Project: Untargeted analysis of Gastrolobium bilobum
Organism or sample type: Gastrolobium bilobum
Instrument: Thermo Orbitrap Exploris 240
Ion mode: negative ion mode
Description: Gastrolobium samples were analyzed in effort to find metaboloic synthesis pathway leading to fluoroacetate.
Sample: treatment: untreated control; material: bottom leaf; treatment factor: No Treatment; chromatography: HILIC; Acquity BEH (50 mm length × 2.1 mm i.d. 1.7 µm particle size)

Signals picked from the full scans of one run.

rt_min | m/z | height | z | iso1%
0.18 | 232.0979 | 1.0e5 | - | -
0.18 | 482.2834 | 9.1e4 | - | -
0.18 | 230.0281 | 8.3e4 | - | -
0.18 | 444.2970 | 6.3e4 | - | -
0.18 | 387.2873 | 6.0e4 | - | -
0.18 | 313.1655 | 5.7e4 | - | -
0.18 | 213.8798 | 5.6e4 | - | -
0.18 | 138.0197 | 5.7e5 | - | -
0.18 | 428.3016 | 5.0e5 | - | -
0.18 | 412.3069 | 4.8e5 | - | -
0.18 | 445.2921 | 4.8e5 | 1 | 26
0.18 | 165.0306 | 3.0e5 | - | -
0.18 | 297.2071 | 2.4e5 | - | -
0.18 | 418.2733 | 1.9e5 | 1 | 40
0.18 | 281.1395 | 1.9e5 | - | -
0.18 | 220.0979 | 1.6e5 | - | -
0.18 | 389.2694 | 1.5e5 | - | -
0.18 | 404.2406 | 1.4e5 | - | -
0.18 | 385.2346 | 1.3e5 | - | -
0.18 | 360.0170 | 1.2e5 | - | -
0.18 | 424.2293 | 1.2e5 | - | -
0.18 | 169.8340 | 1.1e5 | - | -
0.18 | 280.1193 | 7.5e4 | - | -
0.18 | 302.0882 | 7.1e4 | - | -
0.18 | 234.0255 | 6.5e4 | - | -
0.18 | 210.0772 | 6.4e4 | - | -
0.18 | 231.9468 | 6.0e4 | - | -
0.18 | 323.1503 | 5.5e4 | - | -
0.18 | 171.8315 | 5.4e4 | - | -
0.18 | 355.1904 | 4.9e4 | - | -
0.18 | 295.1551 | 5.2e5 | 1 | 22
0.18 | 473.2828 | 4.3e5 | 1 | 42
0.18 | 501.2690 | 3.8e5 | 1 | 28
0.18 | 283.1915 | 3.3e5 | - | -
0.18 | 128.9595 | 2.5e5 | - | -
0.18 | 421.1421 | 2.1e5 | - | -
0.18 | 341.1609 | 1.9e5 | 1 | 25
0.18 | 311.1501 | 1.9e5 | - | -
0.18 | 518.2590 | 1.7e5 | - | -
0.18 | 407.2398 | 8.9e4 | - | -
0.18 | 491.2400 | 7.8e4 | - | -
0.18 | 182.0459 | 7.7e4 | - | -
0.18 | 423.1393 | 5.9e4 | - | -
0.18 | 187.0976 | 5.8e4 | - | -
0.18 | 251.1655 | 4.9e4 | - | -
0.18 | 351.1808 | 4.9e4 | - | -
0.18 | 341.1760 | 5.1e5 | 1 | 20
0.18 | 271.2279 | 4.3e5 | 1 | 16
0.18 | 240.1605 | 2.8e5 | - | -
0.18 | 255.1602 | 2.2e5 | - | -
0.18 | 403.2082 | 2.2e5 | 1 | 25
0.18 | 377.2294 | 2.1e5 | - | -
0.18 | 394.2194 | 1.9e5 | - | -
0.18 | 325.2022 | 1.5e5 | - | -
0.18 | 269.1760 | 1.5e5 | - | -
0.18 | 312.9941 | 1.5e5 | - | -
0.18 | 321.1395 | 1.4e5 | - | -
0.18 | 297.1706 | 1.1e5 | - | -
0.18 | 400.1975 | 1.0e5 | - | -
0.18 | 443.2770 | 8.9e4 | - | -
0.18 | 281.1758 | 8.3e4 | - | -
0.18 | 391.2003 | 8.0e4 | - | -
0.18 | 417.2610 | 7.4e4 | - | -
0.18 | 401.2662 | 7.3e4 | - | -
0.18 | 169.0507 | 7.2e4 | - | -
0.18 | 487.2483 | 7.0e4 | - | -
0.18 | 385.2960 | 6.9e4 | - | -
0.18 | 323.1874 | 5.9e4 | - | -
0.18 | 285.2438 | 5.8e4 | - | -
0.18 | 217.0354 | 5.0e4 | - | -
0.18 | 430.2270 | 5.3e5 | 1 | 24
0.18 | 248.0014 | 4.9e5 | - | -
0.18 | 310.9972 | 3.8e5 | - | -
0.18 | 433.3282 | 3.4e5 | 1 | 27
0.18 | 418.2198 | 2.8e5 | 1 | 21
0.18 | 121.0295 | 2.7e5 | - | -
0.18 | 309.1709 | 2.6e5 | 1 | 20
0.18 | 179.0099 | 2.3e5 | - | -
0.18 | 449.3239 | 2.0e5 | - | -
0.18 | 267.0662 | 1.9e5 | 1 | 26
0.18 | 241.1445 | 1.9e5 | - | -
0.18 | 432.3334 | 1.8e5 | - | -
0.18 | 337.2020 | 1.7e5 | 1 | 25
0.18 | 249.9984 | 1.4e5 | - | -
0.18 | 401.2299 | 1.0e5 | - | -
0.18 | 371.1531 | 8.9e4 | - | -
0.18 | 257.1394 | 8.0e4 | - | -
0.18 | 492.2936 | 7.9e4 | - | -
0.18 | 311.1137 | 7.2e4 | - | -
0.18 | 174.9819 | 7.1e4 | - | -
0.18 | 225.0769 | 6.3e4 | - | -
0.18 | 313.0726 | 6.2e4 | - | -
0.18 | 283.1552 | 5.9e4 | - | -
0.19 | 274.1773 | 5.6e5 | 1 | 14
0.19 | 313.2385 | 3.5e5 | 1 | 20
0.19 | 200.1041 | 3.2e5 | - | -
0.19 | 416.3384 | 3.0e5 | 1 | 32
0.19 | 380.1789 | 2.5e5 | - | -
0.19 | 310.1542 | 2.3e5 | - | -
0.19 | 317.1834 | 2.1e5 | - | -
0.19 | 299.1500 | 1.9e5 | - | -
0.19 | 499.1718 | 1.6e5 | - | -
0.19 | 449.2792 | 1.5e5 | - | -
0.19 | 209.1547 | 1.4e5 | - | -
0.19 | 315.0512 | 1.3e5 | - | -
0.19 | 406.3096 | 9.9e4 | - | -
0.19 | 203.1037 | 9.8e4 | - | -
0.19 | 223.0283 | 9.4e4 | - | -
0.19 | 259.1189 | 7.6e4 | - | -
0.19 | 434.2148 | 7.5e4 | - | -
0.19 | 447.1658 | 7.3e4 | - | -
0.19 | 312.1518 | 7.1e4 | - | -
0.19 | 327.2543 | 6.8e4 | - | -
0.19 | 245.0667 | 6.5e4 | - | -
0.19 | 257.2123 | 6.5e4 | - | -
0.19 | 247.1187 | 5.1e4 | - | -
0.19 | 219.0985 | 5.3e5 | 1 | 8
0.19 | 165.0557 | 5.2e5 | - | -
0.19 | 447.3074 | 4.9e5 | 1 | 21
0.19 | 99.0199 | 2.7e5 | - | -
0.19 | 446.3125 | 2.1e5 | - | -
0.19 | 327.1602 | 1.9e5 | 1 | 24
0.19 | 254.1398 | 1.5e5 | - | -
0.19 | 241.0391 | 1.4e5 | - | -
0.19 | 287.0446 | 1.1e5 | - | -
0.19 | 287.0861 | 9.1e4 | - | -
0.19 | 199.0613 | 8.9e4 | - | -
0.19 | 464.1562 | 5.2e4 | - | -
0.19 | 463.3027 | 2.5e5 | 1 | 29
0.19 | 394.1947 | 1.8e5 | - | -
0.19 | 356.1715 | 1.4e5 | - | -
0.19 | 229.1809 | 1.2e5 | - | -
0.19 | 421.2265 | 1.1e5 | - | -
0.19 | 407.1690 | 8.6e4 | - | -
0.19 | 209.0698 | 7.6e4 | - | -
0.19 | 456.1429 | 6.0e4 | - | -
0.19 | 453.2583 | 2.7e5 | 1 | 26
0.19 | 466.1720 | 2.3e5 | - | -
0.19 | 483.1619 | 1.6e5 | - | -
0.19 | 407.2531 | 1.2e5 | - | -
0.19 | 231.0511 | 8.5e4 | - | -
0.19 | 270.1711 | 7.8e4 | - | -
0.19 | 439.1908 | 7.2e4 | - | -
0.19 | 485.1954 | 6.1e4 | - | -
0.19 | 427.3429 | 5.8e4 | - | -
0.19 | 262.1449 | 5.4e4 | - | -
0.19 | 301.2021 | 5.2e4 | - | -
0.19 | 80.0016 | 4.9e4 | - | -
0.19 | 209.1185 | 4.9e4 | - | -
0.20 | 313.2022 | 4.3e5 | 1 | 16
0.20 | 395.2439 | 1.6e5 | - | -
0.20 | 458.2396 | 1.4e5 | - | -
0.20 | 321.2103 | 9.8e4 | - | -
0.20 | 333.1669 | 8.5e4 | - | -
0.20 | 320.1461 | 8.4e4 | - | -
0.20 | 195.0663 | 7.1e4 | - | -
0.20 | 183.0047 | 3.2e5 | - | -
0.20 | 186.9199 | 3.1e5 | - | -
0.20 | 331.1876 | 2.9e5 | 1 | 24
0.20 | 500.0918 | 2.4e5 | 1 | 21
0.20 | 135.9710 | 2.4e5 | - | -
0.20 | 249.1495 | 2.2e5 | - | -
0.20 | 303.1562 | 1.6e5 | - | -
0.20 | 475.0712 | 1.3e5 | - | -
0.20 | 307.1950 | 1.2e5 | - | -
0.20 | 473.0738 | 1.1e5 | - | -
0.20 | 382.1849 | 1.1e5 | - | -
0.20 | 284.1140 | 1.0e5 | - | -
0.20 | 475.1979 | 7.7e4 | - | -
0.20 | 171.0299 | 7.4e4 | - | -
0.20 | 301.1042 | 7.2e4 | - | -
0.20 | 351.2314 | 5.9e4 | - | -
0.20 | 439.1539 | 5.7e4 | - | -
0.20 | 315.2542 | 5.5e5 | 1 | 23
0.20 | 279.0946 | 3.1e5 | - | -
0.20 | 227.1289 | 2.3e5 | - | -
0.20 | 495.2566 | 2.1e5 | 1 | 32
0.20 | 378.2505 | 2.0e5 | 1 | 27
0.20 | 336.1164 | 1.4e5 | - | -
0.20 | 420.2357 | 1.3e5 | - | -
0.20 | 51.0315 | 1.2e5 | - | -
0.20 | 304.1686 | 6.8e4 | - | -
0.20 | 252.0756 | 5.0e4 | - | -
0.20 | 458.2717 | 4.9e4 | - | -
0.20 | 216.0989 | 3.3e5 | 1 | 11
0.20 | 239.0562 | 1.5e5 | - | -
0.20 | 330.0921 | 1.0e5 | - | -
0.20 | 207.0776 | 9.1e4 | - | -
0.20 | 393.1967 | 8.0e4 | - | -
0.20 | 270.0732 | 7.6e4 | - | -
0.20 | 347.9855 | 7.5e4 | - | -
0.20 | 527.2671 | 6.9e4 | - | -
0.20 | 573.2726 | 6.7e4 | - | -
0.20 | 315.0321 | 6.4e4 | - | -
0.20 | 363.9732 | 6.1e4 | - | -
0.20 | 319.1878 | 5.7e4 | - | -
0.20 | 269.0264 | 5.1e4 | - | -
0.21 | 314.0130 | 3.2e5 | - | -
0.21 | 225.1132 | 2.3e5 | - | -
0.21 | 279.1636 | 2.1e5 | - | -
0.21 | 305.0031 | 1.5e5 | - | -
0.21 | 134.8946 | 1.3e5 | - | -
0.21 | 235.9968 | 1.2e5 | - | -
0.21 | 345.1320 | 9.0e4 | - | -
0.21 | 200.0200 | 8.4e4 | - | -
0.21 | 377.0699 | 4.9e4 | - | -
0.21 | 307.0000 | 4.9e4 | - | -
0.21 | 299.1865 | 3.1e5 | 1 | 13
0.21 | 158.9250 | 2.5e5 | - | -
0.21 | 57.9757 | 2.5e5 | - | -
0.21 | 263.1652 | 1.9e5 | 1 | 18
0.21 | 309.1739 | 1.8e5 | - | -
0.21 | 155.8742 | 1.7e5 | - | -
0.21 | 254.1762 | 1.7e5 | - | -
0.21 | 383.0190 | 1.5e5 | - | -
0.21 | 157.8719 | 8.5e4 | - | -
0.21 | 367.2025 | 6.7e4 | - | -
0.21 | 225.0170 | 3.1e5 | - | -
0.21 | 213.1132 | 1.3e5 | - | -
0.21 | 449.3233 | 1.1e5 | - | -
0.21 | 371.2440 | 4.9e4 | - | -
0.21 | 250.0059 | 5.0e5 | - | -
0.21 | 472.2487 | 2.7e5 | 1 | 32
0.21 | 252.0028 | 1.7e5 | - | -
0.21 | 409.2530 | 1.2e5 | - | -
0.21 | 455.2590 | 1.1e5 | 1 | 38
0.21 | 180.0666 | 6.2e4 | - | -
0.21 | 219.9502 | 5.8e4 | - | -
0.21 | 445.2297 | 4.9e4 | - | -
0.22 | 308.1212 | 5.0e5 | 1 | 6
0.22 | 211.0612 | 2.5e5 | - | -
0.22 | 315.0512 | 2.1e5 | - | -
0.22 | 293.1752 | 1.2e5 | - | -
0.22 | 245.1257 | 1.1e5 | - | -
0.22 | 281.1759 | 7.6e4 | - | -
0.22 | 151.0401 | 7.4e4 | - | -
0.22 | 281.1026 | 6.3e4 | - | -
0.22 | 371.1163 | 5.4e4 | - | -
0.22 | 329.2335 | 4.2e5 | 1 | 18
0.22 | 270.2075 | 1.7e5 | 1 | 28
0.22 | 524.3047 | 1.5e5 | - | -
0.22 | 330.1555 | 1.1e5 | - | -
0.22 | 201.1496 | 9.8e4 | - | -
0.22 | 213.8798 | 8.9e4 | - | -
0.22 | 182.0095 | 8.1e4 | - | -
0.22 | 392.2291 | 6.2e4 | - | -
0.22 | 254.1398 | 5.7e4 | - | -
0.22 | 141.0921 | 1.1e5 | - | -
0.22 | 507.3144 | 9.0e4 | - | -
0.22 | 396.2101 | 6.9e4 | - | -
0.22 | 197.9631 | 6.8e4 | - | -
0.22 | 231.0875 | 5.3e4 | - | -
0.22 | 349.2095 | 4.8e5 | 1 | 12
0.22 | 366.1995 | 4.5e5 | - | -
0.22 | 339.1805 | 2.6e5 | - | -
0.22 | 327.2178 | 2.3e5 | 1 | 15
0.22 | 274.0933 | 2.0e5 | - | -
0.22 | 256.1919 | 1.9e5 | - | -
0.22 | 287.2227 | 1.7e5 | - | -
0.22 | 343.2130 | 1.6e5 | 1 | 30
0.22 | 279.1577 | 1.2e5 | - | -
0.22 | 404.1928 | 1.0e5 | 1 | 34
0.22 | 474.2341 | 9.2e4 | - | -
0.22 | 167.8367 | 8.6e4 | - | -
0.22 | 153.8686 | 8.4e4 | - | -
0.22 | 353.1999 | 6.7e4 | - | -
0.22 | 417.1965 | 6.7e4 | - | -
0.22 | 159.0663 | 6.4e4 | - | -
0.22 | 303.2037 | 6.3e4 | - | -
0.22 | 497.2858 | 4.9e4 | - | -
0.23 | 253.1445 | 5.1e5 | 1 | 16
0.23 | 256.1555 | 3.5e5 | 1 | 14
0.23 | 257.1031 | 2.3e5 | - | -
0.23 | 171.1026 | 1.9e5 | - | -
0.23 | 306.1195 | 1.5e5 | - | -
0.23 | 329.1609 | 1.0e5 | - | -
0.23 | 233.1031 | 9.2e4 | - | -
0.23 | 306.1560 | 8.7e4 | - | -
0.23 | 291.1238 | 7.6e4 | - | -
0.23 | 281.1161 | 5.6e4 | - | -
0.23 | 319.1517 | 5.6e4 | - | -
0.23 | 155.8657 | 5.6e4 | - | -
0.23 | 221.0819 | 3.8e5 | - | -
0.23 | 297.1343 | 1.6e5 | - | -
0.23 | 399.2752 | 5.6e4 | - | -
0.23 | 315.1815 | 1.6e5 | 1 | 18
0.23 | 251.1269 | 1.3e5 | - | -
0.23 | 427.1608 | 9.4e4 | - | -
0.23 | 329.0697 | 8.9e4 | - | -
0.23 | 385.1140 | 8.0e4 | - | -
0.23 | 231.9922 | 7.7e4 | - | -
0.23 | 171.8314 | 6.1e4 | - | -
0.23 | 278.1531 | 3.1e5 | - | -
0.23 | 342.1014 | 2.2e5 | - | -
0.23 | 310.1637 | 1.6e5 | - | -
0.23 | 359.0984 | 1.2e5 | - | -
0.23 | 416.1925 | 1.1e5 | - | -
0.23 | 388.1064 | 9.9e4 | - | -
0.23 | 99.0088 | 9.9e4 | - | -
0.23 | 280.1499 | 9.6e4 | - | -
0.23 | 272.9346 | 8.8e4 | - | -
0.23 | 212.0565 | 8.4e4 | - | -
0.23 | 263.0409 | 8.2e4 | - | -
0.23 | 85.0295 | 8.0e4 | - | -
0.23 | 318.2035 | 7.5e4 | - | -
0.23 | 326.1375 | 6.6e4 | - | -
0.23 | 613.3069 | 5.4e4 | - | -
0.24 | 167.0020 | 3.3e5 | - | -
0.24 | 336.9195 | 2.4e5 | - | -
0.24 | 235.0977 | 1.6e5 | - | -
0.24 | 303.1602 | 1.5e5 | - | -
0.24 | 338.9161 | 1.5e5 | - | -
0.24 | 166.8968 | 1.5e5 | - | -
0.24 | 159.1027 | 9.9e4 | - | -
0.24 | 169.8340 | 9.8e4 | - | -
0.24 | 276.1604 | 6.8e4 | - | -
0.24 | 306.1347 | 6.7e4 | - | -
0.24 | 536.9864 | 6.6e4 | - | -
0.24 | 111.0088 | 5.7e4 | - | -
0.24 | 224.9088 | 4.8e4 | - | -
0.24 | 275.0522 | 4.8e4 | - | -
0.24 | 323.1823 | 5.4e5 | 1 | 17
0.24 | 126.9050 | 5.0e5 | - | -
0.24 | 272.1867 | 2.1e5 | - | -
0.24 | 296.1635 | 1.6e5 | - | -
0.24 | 253.1083 | 1.5e5 | - | -
0.24 | 385.2598 | 6.1e4 | - | -
0.24 | 202.0739 | 5.9e4 | - | -
0.24 | 257.8192 | 2.7e5 | - | -
0.24 | 237.1110 | 8.8e4 | - | -
0.24 | 409.2232 | 6.6e4 | - | -
0.24 | 353.2155 | 6.2e4 | - | -
0.24 | 499.2012 | 5.0e4 | - | -
0.24 | 171.0663 | 5.7e5 | 1 | 13
0.24 | 316.7391 | 4.9e5 | - | -
0.24 | 224.8035 | 3.8e5 | - | -
0.24 | 291.1563 | 3.8e5 | - | -
0.24 | 226.8012 | 2.9e5 | - | -
0.24 | 206.8524 | 2.6e5 | - | -
0.24 | 318.7373 | 2.2e5 | - | -
0.24 | 285.1708 | 1.6e5 | - | -
0.24 | 117.0418 | 1.6e5 | - | -
0.24 | 290.0882 | 1.4e5 | - | -
0.24 | 258.0959 | 1.4e5 | - | -
0.24 | 153.0193 | 1.0e5 | - | -
0.24 | 371.2438 | 9.1e4 | - | -
0.24 | 210.8471 | 7.4e4 | - | -
0.24 | 228.7987 | 7.4e4 | - | -
0.24 | 328.0622 | 7.0e4 | - | -
0.24 | 201.8020 | 5.7e4 | - | -
0.25 | 197.8080 | 5.2e5 | - | -
0.25 | 329.2334 | 4.2e5 | 1 | 19
0.25 | 241.1059 | 2.8e5 | - | -
0.25 | 255.8222 | 2.6e5 | - | -
0.25 | 199.8050 | 2.4e5 | - | -
0.25 | 273.0436 | 2.4e5 | - | -
0.25 | 345.1921 | 2.1e5 | - | -
0.25 | 291.1675 | 2.0e5 | - | -
0.25 | 330.0413 | 2.0e5 | - | -
0.25 | 297.1702 | 1.8e5 | - | -
0.25 | 272.9987 | 1.7e5 | - | -
0.25 | 314.0465 | 1.6e5 | - | -
0.25 | 410.1616 | 1.4e5 | - | -
0.25 | 286.0513 | 1.2e5 | - | -
0.25 | 180.0376 | 7.7e4 | - | -
0.25 | 231.0346 | 7.0e4 | - | -
0.25 | 358.0361 | 5.7e4 | - | -
0.25 | 397.2239 | 5.6e4 | - | -
0.25 | 222.8299 | 5.1e4 | - | -
0.25 | 326.0098 | 4.7e4 | - | -
0.25 | 195.8109 | 4.0e5 | - | -
0.25 | 406.2083 | 2.9e5 | - | -
0.25 | 127.1128 | 2.9e5 | - | -
0.25 | 273.1708 | 2.4e5 | 1 | 18
0.25 | 191.0561 | 1.4e5 | - | -
0.25 | 271.0010 | 1.1e5 | - | -
0.25 | 207.0663 | 1.0e5 | - | -
0.25 | 357.2282 | 9.2e4 | - | -
0.25 | 259.8162 | 9.2e4 | - | -
0.25 | 353.1605 | 8.6e4 | - | -
0.25 | 381.1920 | 7.8e4 | - | -
0.25 | 240.1605 | 6.7e4 | - | -
0.25 | 238.0721 | 5.6e4 | - | -
0.25 | 271.1021 | 4.7e4 | - | -
0.25 | 329.1971 | 4.4e5 | 1 | 21
0.25 | 256.1126 | 4.1e5 | - | -
0.25 | 293.1395 | 3.4e5 | - | -
0.25 | 283.1104 | 2.5e5 | - | -
0.25 | 168.9635 | 1.9e5 | - | -
0.25 | 305.1605 | 1.8e5 | - | -
0.25 | 285.1343 | 1.7e5 | - | -
0.25 | 196.9760 | 1.3e5 | - | -
0.25 | 457.2053 | 1.2e5 | - | -
0.25 | 367.1761 | 8.7e4 | - | -
0.25 | 234.1097 | 7.3e4 | - | -
0.25 | 254.7975 | 6.0e4 | - | -
0.25 | 252.7999 | 5.8e4 | - | -
0.25 | 184.9843 | 4.8e4 | - | -
0.25 | 177.0404 | 2.6e5 | - | -
0.25 | 275.1500 | 1.7e5 | - | -
